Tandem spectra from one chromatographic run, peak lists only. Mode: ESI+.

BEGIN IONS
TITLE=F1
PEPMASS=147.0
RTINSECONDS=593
123.0 5
124.0 100
125.0 6
134.0 12
147.0 21
END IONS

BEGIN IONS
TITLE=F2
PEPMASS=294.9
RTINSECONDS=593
91.0 100
159.0 70
227.0 47
295.2 5
END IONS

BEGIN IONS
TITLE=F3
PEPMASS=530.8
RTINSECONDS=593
91.0 57
121.0 6
159.0 27
227.0 100
268.0 5
294.9 5
326.9 6
362.9 4
394.9 5
463.0 5
END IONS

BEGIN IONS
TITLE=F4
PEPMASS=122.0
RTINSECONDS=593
99.0 11
122.0 100
122.1 13
122.1 8
122.1 16
END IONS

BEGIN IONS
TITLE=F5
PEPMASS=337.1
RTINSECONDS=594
82.9 6
135.0 18
170.3 5
201.0 4
209.1 4
268.1 4
269.0 7
294.3 6
308.1 4
335.2 5
337.0 4
337.1 100
337.3 6
END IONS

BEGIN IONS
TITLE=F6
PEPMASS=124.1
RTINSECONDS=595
83.1 2
84.1 1
84.7 2
107.0 1
124.0 7
124.1 100
END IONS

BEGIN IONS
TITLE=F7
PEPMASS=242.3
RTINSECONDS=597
85.1 4
91.0 7
108.0 11
159.0 7
175.0 3
176.0 3
241.9 3
242.3 100
END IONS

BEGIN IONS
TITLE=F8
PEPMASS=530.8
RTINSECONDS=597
91.0 31
159.0 30
227.0 100
362.9 7
466.9 4
END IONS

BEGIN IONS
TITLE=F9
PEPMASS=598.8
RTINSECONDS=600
91.0 13
147.4 5
159.0 12
201.0 5
227.0 100
294.9 11
328.2 4
360.9 4
362.9 19
595.5 5
596.6 6
END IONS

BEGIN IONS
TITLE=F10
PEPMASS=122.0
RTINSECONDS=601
79.9 6
117.0 5
121.8 7
122.0 100
122.1 17
122.1 14
122.1 13
END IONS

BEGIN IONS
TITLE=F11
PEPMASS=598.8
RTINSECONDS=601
91.0 15
159.0 45
191.0 4
227.0 100
294.9 16
362.9 20
430.9 8
530.9 5
561.0 5
596.6 6
END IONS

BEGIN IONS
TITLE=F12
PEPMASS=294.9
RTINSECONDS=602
91.0 87
159.0 100
185.6 4
227.0 95
227.9 6
295.1 5
END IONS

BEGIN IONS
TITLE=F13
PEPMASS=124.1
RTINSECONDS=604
83.1 1
124.0 3
124.1 100
END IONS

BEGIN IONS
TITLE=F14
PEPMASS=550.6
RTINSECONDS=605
141.0 2
159.0 2
175.0 2
183.0 2
199.1 2
213.0 2
216.9 4
217.9 2
227.0 6
298.3 12
299.3 3
306.0 2
311.0 2
343.2 2
345.1 2
346.2 2
436.3 3
448.9 3
550.5 2
550.6 2
550.6 100
550.7 2
END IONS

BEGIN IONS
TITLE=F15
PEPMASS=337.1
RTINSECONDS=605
135.0 15
170.8 5
181.1 6
201.0 5
203.1 6
207.1 10
226.9 10
267.2 5
269.0 7
295.2 7
335.1 5
335.2 7
337.1 100
337.2 8
337.2 7
END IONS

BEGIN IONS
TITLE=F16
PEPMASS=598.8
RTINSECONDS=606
87.0 6
91.0 10
123.0 5
135.0 4
151.5 6
159.0 30
179.1 7
201.0 5
226.9 5
227.0 100
233.0 5
271.0 6
284.8 6
294.9 15
299.0 4
324.1 5
329.2 5
336.9 7
362.9 16
363.9 7
430.9 8
596.5 6
END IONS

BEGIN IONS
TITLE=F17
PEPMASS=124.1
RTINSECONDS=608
79.0 1
83.1 3
107.1 1
122.0 1
123.8 1
124.0 8
124.0 1
124.1 1
124.1 100
END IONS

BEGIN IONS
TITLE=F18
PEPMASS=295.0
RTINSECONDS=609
91.0 100
159.0 79
227.0 50
END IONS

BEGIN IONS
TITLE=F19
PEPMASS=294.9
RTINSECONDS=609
91.0 96
159.0 100
226.9 6
227.0 64
228.0 6
END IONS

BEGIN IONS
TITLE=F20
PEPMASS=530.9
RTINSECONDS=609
91.0 29
159.0 21
190.9 4
227.0 100
461.0 4
END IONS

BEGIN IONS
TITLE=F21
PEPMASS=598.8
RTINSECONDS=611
91.0 23
135.0 6
159.0 10
202.0 6
227.0 100
264.3 4
265.3 5
286.0 5
294.9 15
326.9 6
352.8 6
362.9 26
363.9 5
364.9 7
393.0 4
430.9 18
437.9 5
461.0 7
465.0 7
534.0 6
558.4 4
596.8 5
END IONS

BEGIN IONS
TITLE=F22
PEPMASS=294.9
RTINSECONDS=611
91.0 100
159.0 82
227.0 62
235.1 5
254.0 4
END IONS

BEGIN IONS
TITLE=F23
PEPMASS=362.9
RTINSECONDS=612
91.0 53
159.0 53
227.0 100
END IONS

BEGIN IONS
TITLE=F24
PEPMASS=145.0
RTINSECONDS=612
122.0 100
123.0 4
124.0 4
132.0 10
145.0 18
END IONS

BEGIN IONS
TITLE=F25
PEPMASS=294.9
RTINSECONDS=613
91.0 89
159.0 100
227.0 93
228.0 4
END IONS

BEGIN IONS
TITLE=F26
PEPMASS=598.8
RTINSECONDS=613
91.0 29
92.0 10
159.0 53
191.0 5
226.9 18
227.0 100
229.0 9
231.1 6
259.0 6
294.9 22
327.0 10
361.9 7
362.9 28
363.9 6
364.9 9
366.0 5
384.9 6
430.9 11
461.0 7
532.4 8
595.4 5
596.6 5
END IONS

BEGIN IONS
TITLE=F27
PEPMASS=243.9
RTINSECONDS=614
85.1 13
91.0 10
108.0 5
120.6 5
126.0 5
138.1 4
149.1 5
157.0 8
161.1 5
163.1 6
174.9 6
175.0 8
176.1 6
187.1 6
217.1 8
217.1 4
242.2 15
242.3 100
244.1 5
244.3 7
END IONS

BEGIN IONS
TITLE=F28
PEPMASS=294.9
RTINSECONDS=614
90.9 5
91.0 99
158.9 4
158.9 5
159.0 80
226.9 7
227.0 100
228.0 7
277.1 5
295.1 5
END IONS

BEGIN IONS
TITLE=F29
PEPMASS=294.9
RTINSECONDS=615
91.0 100
159.0 82
160.0 6
227.0 71
END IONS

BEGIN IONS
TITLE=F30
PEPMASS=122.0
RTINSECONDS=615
80.9 9
122.0 100
122.1 6
122.1 5
END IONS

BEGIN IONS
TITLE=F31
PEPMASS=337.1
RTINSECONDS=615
133.0 6
135.0 10
152.0 5
157.1 7
159.0 5
173.1 8
184.9 8
200.9 6
203.1 5
265.1 6
269.0 10
269.0 5
271.0 6
273.2 9
277.1 7
278.1 7
296.3 9
337.0 9
337.1 11
337.1 100
END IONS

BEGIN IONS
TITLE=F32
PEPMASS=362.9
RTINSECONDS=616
91.0 81
159.0 64
227.0 100
228.0 5
361.1 7
END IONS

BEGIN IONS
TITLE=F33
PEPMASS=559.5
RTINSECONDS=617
88.0 6
91.0 15
159.0 21
206.9 4
216.9 14
217.0 4
226.9 15
254.0 5
284.9 5
287.1 4
294.9 5
321.0 4
323.0 7
337.0 7
352.9 8
356.0 4
427.1 5
428.1 5
515.3 5
559.4 17
559.4 6
559.5 100
END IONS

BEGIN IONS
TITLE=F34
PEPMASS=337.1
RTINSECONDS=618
91.0 2
121.1 3
135.0 3
169.0 3
190.9 2
202.0 4
203.1 4
205.0 4
222.1 4
267.1 4
268.9 2
269.0 2
282.1 6
294.3 3
295.2 3
296.3 2
335.0 2
335.2 5
337.1 100
337.2 2
337.2 3
END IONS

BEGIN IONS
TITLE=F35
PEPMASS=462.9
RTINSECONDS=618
91.0 61
119.0 6
159.0 88
161.0 6
190.9 5
191.0 7
191.0 6
191.0 7
210.9 6
227.0 100
243.9 9
245.0 6
291.0 7
294.9 8
295.0 5
296.9 6
302.0 5
327.0 5
337.0 5
355.0 6
399.0 5
461.1 6
END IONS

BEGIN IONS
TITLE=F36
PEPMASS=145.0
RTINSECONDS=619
122.0 100
132.0 13
145.0 17
END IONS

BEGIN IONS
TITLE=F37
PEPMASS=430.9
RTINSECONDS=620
91.0 17
159.0 24
227.0 100
429.3 5
END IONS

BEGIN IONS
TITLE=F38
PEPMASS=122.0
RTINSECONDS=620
108.6 13
122.0 100
122.1 10
122.1 32
END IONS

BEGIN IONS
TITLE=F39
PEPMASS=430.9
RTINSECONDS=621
91.0 23
159.0 21
227.0 100
END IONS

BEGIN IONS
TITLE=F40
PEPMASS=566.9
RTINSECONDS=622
91.0 28
159.0 70
165.1 7
227.0 100
283.3 6
294.9 15
310.3 9
331.2 6
335.7 9
351.1 5
361.2 4
362.9 53
363.9 7
367.0 5
430.9 38
447.2 5
473.2 6
501.0 5
564.4 6
564.6 7
566.5 5
566.6 5
END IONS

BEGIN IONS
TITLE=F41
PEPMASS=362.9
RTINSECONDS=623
91.0 67
159.0 81
226.9 4
227.0 100
228.0 11
361.1 6
END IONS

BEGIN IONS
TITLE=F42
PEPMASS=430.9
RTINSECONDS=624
91.0 35
159.0 32
227.0 100
228.0 5
END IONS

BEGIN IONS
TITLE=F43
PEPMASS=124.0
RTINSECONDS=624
82.1 1
83.1 5
96.0 1
103.5 1
123.9 1
124.0 10
124.1 100
END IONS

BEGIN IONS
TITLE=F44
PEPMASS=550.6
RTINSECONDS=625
159.0 2
171.0 2
193.2 2
200.9 2
216.9 3
226.9 8
284.4 3
298.3 11
300.4 2
308.9 2
345.1 2
348.0 4
371.0 2
372.9 3
383.3 3
545.4 2
548.6 3
550.5 2
550.5 3
550.6 100
550.7 2
551.0 3
END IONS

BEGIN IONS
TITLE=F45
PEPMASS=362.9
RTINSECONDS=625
91.0 95
159.0 64
227.0 100
END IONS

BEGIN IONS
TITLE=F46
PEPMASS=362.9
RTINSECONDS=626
91.0 86
159.0 71
226.9 4
227.0 100
END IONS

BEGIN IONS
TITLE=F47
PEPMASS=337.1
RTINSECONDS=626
91.0 5
133.0 12
135.0 7
157.0 10
201.0 8
269.0 5
282.7 8
285.0 9
292.0 7
335.2 9
337.0 19
337.1 100
END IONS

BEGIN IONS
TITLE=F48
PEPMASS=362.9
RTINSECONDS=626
91.0 89
159.0 86
227.0 100
END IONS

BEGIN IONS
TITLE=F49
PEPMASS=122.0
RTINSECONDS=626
122.0 100
122.1 4
122.1 13
END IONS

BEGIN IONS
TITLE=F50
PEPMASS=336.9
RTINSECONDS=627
82.1 4
133.0 5
135.0 7
163.1 4
201.0 5
202.0 4
208.1 6
219.1 4
269.0 5
270.0 5
271.0 5
277.1 6
315.0 5
335.1 10
335.2 5
335.3 5
335.3 7
337.0 4
337.1 4
337.1 100
337.2 10
337.2 4
END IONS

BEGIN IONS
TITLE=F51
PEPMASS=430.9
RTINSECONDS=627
91.0 22
159.0 20
227.0 100
228.0 6
END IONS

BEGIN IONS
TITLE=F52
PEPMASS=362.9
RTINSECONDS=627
91.0 80
159.0 100
227.0 97
END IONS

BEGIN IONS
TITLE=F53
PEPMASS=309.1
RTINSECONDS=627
83.1 7
91.0 14
99.0 10
108.0 6
137.1 6
151.1 7
173.0 6
175.0 12
227.0 8
243.1 7
264.0 5
268.3 9
307.1 5
307.2 8
309.0 11
309.1 11
309.1 100
309.2 6
309.3 7
END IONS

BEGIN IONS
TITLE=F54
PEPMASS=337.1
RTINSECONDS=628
91.0 5
133.0 5
138.1 4
177.1 10
232.0 4
271.0 4
289.2 6
335.0 5
335.2 4
337.0 5
337.1 100
337.2 12
END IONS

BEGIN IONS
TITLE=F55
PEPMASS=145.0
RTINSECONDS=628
122.0 100
124.0 5
132.0 10
145.0 23
END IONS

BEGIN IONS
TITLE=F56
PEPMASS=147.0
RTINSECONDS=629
122.0 4
124.0 100
134.0 17
147.0 33
END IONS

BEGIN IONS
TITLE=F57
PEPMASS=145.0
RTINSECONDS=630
122.0 100
132.0 11
145.0 19
END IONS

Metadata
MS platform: impact
Run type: blank
Method: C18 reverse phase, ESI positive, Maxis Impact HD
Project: Malawi Legume Study
